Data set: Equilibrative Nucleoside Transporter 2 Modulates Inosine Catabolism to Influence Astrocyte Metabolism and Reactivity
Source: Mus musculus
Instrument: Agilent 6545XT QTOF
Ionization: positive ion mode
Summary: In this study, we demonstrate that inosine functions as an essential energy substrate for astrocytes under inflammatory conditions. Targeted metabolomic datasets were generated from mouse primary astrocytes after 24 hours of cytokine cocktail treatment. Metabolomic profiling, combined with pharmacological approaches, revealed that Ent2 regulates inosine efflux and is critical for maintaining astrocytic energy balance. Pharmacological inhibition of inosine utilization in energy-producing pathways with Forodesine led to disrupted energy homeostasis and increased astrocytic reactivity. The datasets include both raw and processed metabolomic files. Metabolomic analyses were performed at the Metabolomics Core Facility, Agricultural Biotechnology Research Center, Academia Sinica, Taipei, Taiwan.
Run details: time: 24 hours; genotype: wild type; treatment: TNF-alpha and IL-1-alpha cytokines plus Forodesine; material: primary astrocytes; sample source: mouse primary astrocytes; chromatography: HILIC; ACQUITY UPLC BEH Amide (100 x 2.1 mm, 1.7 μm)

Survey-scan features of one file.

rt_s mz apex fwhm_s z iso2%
348 198.197 3.5e2 4 - -
348 123.117 3.3e2 8 - -
349 116.071 5.8e2 6 - -
349 111.080 4.0e2 3 - -
349 110.097 3.7e2 6 - -
349 139.075 3.4e2 5 - -
349 112.113 3.3e2 3 - -
349 196.877 6.7e2 5 - -
349 180.904 5.3e2 5 - -
349 104.071 4.1e2 4 - -
349 146.164 3.4e2 3 - -
349 124.085 2.6e2 6 - -
350 158.165 1.4e3 9 - -
350 215.223 1.4e3 9 - -
350 153.138 4.1e2 6 - -
350 212.851 3.7e2 3 - -
350 152.070 3.3e2 3 - -
350 103.955 4.4e2 7 - -
351 743.084 5.2e2 5 3 -
351 182.081 6.6e2 8 - -
351 195.137 2.9e2 7 - -
352 726.151 7.6e2 3 - -
352 124.076 3.7e2 7 - -
352 665.913 3.2e2 4 - -
352 258.110 1.2e3 7 - -
352 337.142 3.3e2 4 - -
353 1014.995 1.1e3 3 - -
353 1036.976 4.7e2 3 - -
353 551.965 7.8e2 7 - -
353 109.051 4.1e2 12 - -
354 583.912 6.3e2 7 - -
354 115.076 4.1e2 9 - -
354 152.070 3.4e2 18 - -
354 107.086 3.2e2 11 - -
355 111.080 6.0e2 14 - -
355 154.086 3.8e2 10 - -
355 712.189 6.1e2 2 - -
355 137.097 3.8e2 9 - -
355 111.044 3.7e2 29 - -
355 425.362 3.0e2 12 - -
355 85.065 2.9e2 9 - -
355 605.894 2.8e2 7 - -
356 165.054 3.1e2 10 - -
356 112.051 2.9e2 4 - -
356 360.032 1.3e3 3 - -
356 344.058 1.1e3 3 - -
356 322.077 5.0e2 2 - -
356 427.377 3.9e2 60 - -
356 79.054 3.9e2 26 - -
356 589.919 2.6e2 4 - -
357 251.982 3.8e2 15 - -
357 124.086 3.0e2 15 - -
359 127.075 4.7e2 50 - -
359 174.896 3.5e2 10 - -
359 121.040 3.5e2 3 - -
360 110.071 9.7e2 17 - -
360 103.086 4.4e2 16 - -
361 98.060 4.6e2 8 - -
361 212.851 3.6e2 9 - -
361 437.096 3.7e2 14 - -
362 95.060 3.4e2 8 - -
362 114.103 5.8e2 7 - -
362 112.088 4.6e2 6 - -
362 133.098 4.2e2 9 - -
363 444.031 1.3e3 4 - -
363 152.057 5.5e2 4 - -
363 125.071 4.4e2 16 - -
363 131.129 4.1e2 4 - -
363 466.012 4.1e2 3 - -
363 115.087 4.4e2 6 - -
363 481.986 4.2e2 3 - -
363 88.076 3.0e2 7 - -
364 200.094 1.3e3 13 - -
364 180.904 5.8e2 13 - -
364 196.877 6.4e2 12 - -
364 438.116 5.5e2 3 - -
365 70.066 1.1e3 8 - -
365 979.480 4.6e2 2 3 -
365 483.273 3.7e2 8 - -
365 164.929 3.6e2 5 - -
365 121.064 2.5e2 6 - -
365 734.864 6.9e2 3 - -
365 203.223 4.3e2 2 - -
365 218.859 3.9e2 11 - -
365 421.328 2.6e2 6 - -
366 112.112 1.3e3 7 - -
366 160.901 7.0e2 12 - -
366 735.113 4.9e2 3 - -
366 100.076 3.9e2 26 - -
366 119.087 3.9e2 8 - -
366 143.154 3.3e2 5 - -
366 144.927 4.5e2 11 - -
366 429.239 4.0e2 44 - -
366 129.102 4.0e2 25 - -
366 645.129 3.3e2 3 - -
366 195.138 3.0e2 7 - -
367 128.070 5.3e2 71 - -
367 121.040 2.9e2 6 - -
367 110.060 2.7e2 3 - -
368 566.893 5.1e2 2 - -
368 544.912 1.2e3 3 - -
368 528.937 7.1e2 3 - -
368 560.886 6.4e2 3 - -
368 502.001 4.7e2 2 - -
368 582.867 4.3e2 2 - -
368 97.028 4.2e2 2 - -
368 165.054 3.3e2 11 - -
369 132.077 3.2e2 4 - -
369 463.317 3.5e2 53 - -
370 109.064 5.2e2 9 - -
370 437.302 3.4e2 47 - -
370 556.137 7.4e2 2 - -
371 105.954 7.1e2 17 - -
371 99.044 5.9e2 39 - -
371 115.076 4.5e2 20 - -
371 153.138 4.5e2 141 - -
371 155.107 2.8e2 4 - -
371 186.078 2.7e2 4 - -
371 90.935 5.9e2 13 - -
371 308.090 4.5e2 5 - -
371 337.141 4.3e2 10 - -
372 935.970 1.2e3 3 2 -
372 669.076 6.1e2 4 - -
372 123.055 4.9e2 24 - -
372 130.086 3.9e2 4 - -
372 810.136 3.8e2 2 - -
372 263.052 3.6e2 7 - -
372 744.081 9.7e2 4 - -
372 624.316 8.4e2 3 3 -
372 130.050 6.3e2 5 - -
372 166.062 4.7e2 9 - -
373 307.083 9.0e2 6 - -
373 84.045 8.7e2 9 - -
373 111.080 5.7e2 23 - -
373 484.115 5.7e2 4 - -
373 673.095 1.2e3 5 1 -
374 258.110 9.7e2 9 - -
374 359.123 4.7e2 11 - -
374 689.069 3.2e2 4 - -
374 657.121 8.6e2 5 - -
374 446.134 4.2e2 5 - -
375 375.098 8.6e2 9 - -
375 205.035 4.4e2 11 - -
375 695.077 3.5e2 5 - -
375 711.049 3.4e2 5 - -
375 180.998 5.0e2 11 - -
375 107.086 4.0e2 14 - -
377 130.142 3.3e2 10 - -
377 195.138 2.7e2 6 - -
378 143.154 3.7e2 18 - -
378 124.086 3.2e2 6 - -
378 629.243 5.1e2 4 - -
379 505.972 8.8e2 4 - -
379 251.982 3.3e2 9 - -
380 543.928 5.7e2 4 - -
380 521.945 5.6e2 5 - -
380 581.186 4.5e2 2 - -
380 119.087 3.1e2 14 - -
380 527.953 3.5e2 2 - -
380 123.117 3.5e2 4 - -
381 99.099 3.3e2 7 - -
381 139.094 3.1e2 5 - -
381 180.998 2.4e2 4 - -
382 131.089 3.2e2 9 - -
382 147.113 9.6e2 8 - -
382 413.212 9.2e2 6 - -
382 95.024 6.0e2 7 - -
382 261.174 3.4e2 12 - -
382 142.947 2.8e2 3 - -
383 320.218 4.1e2 6 - -
383 164.929 3.0e2 7 - -
383 180.904 5.5e2 59 - -
383 196.877 5.0e2 34 - -
383 108.080 3.7e2 6 - -
384 237.195 2.7e2 4 - -
385 85.065 4.7e2 11 - -
385 421.328 3.9e2 19 - -
385 246.155 7.5e2 6 - -
385 113.060 4.8e2 154 - -
385 212.094 3.0e2 6 - -
385 250.987 2.9e2 4 - -
386 124.085 3.1e2 4 - -
387 561.952 8.9e2 7 - -
387 583.933 6.4e2 6 - -
387 152.057 4.2e2 4 - -
387 132.076 2.9e2 10 - -
387 114.092 2.8e2 4 - -
388 545.978 1.4e3 5 - -
388 567.959 4.6e2 5 - -
388 125.071 4.3e2 15 - -
388 144.138 3.6e2 6 - -
388 121.040 3.5e2 4 - -
388 95.060 3.2e2 10 - -
388 359.123 3.2e2 10 - -
389 182.080 6.5e2 13 - -
389 124.076 5.1e2 45 - -
389 605.916 2.8e2 4 - -
389 108.081 2.7e2 7 - -
390 140.056 5.4e2 13 - -
390 137.098 2.8e2 4 - -
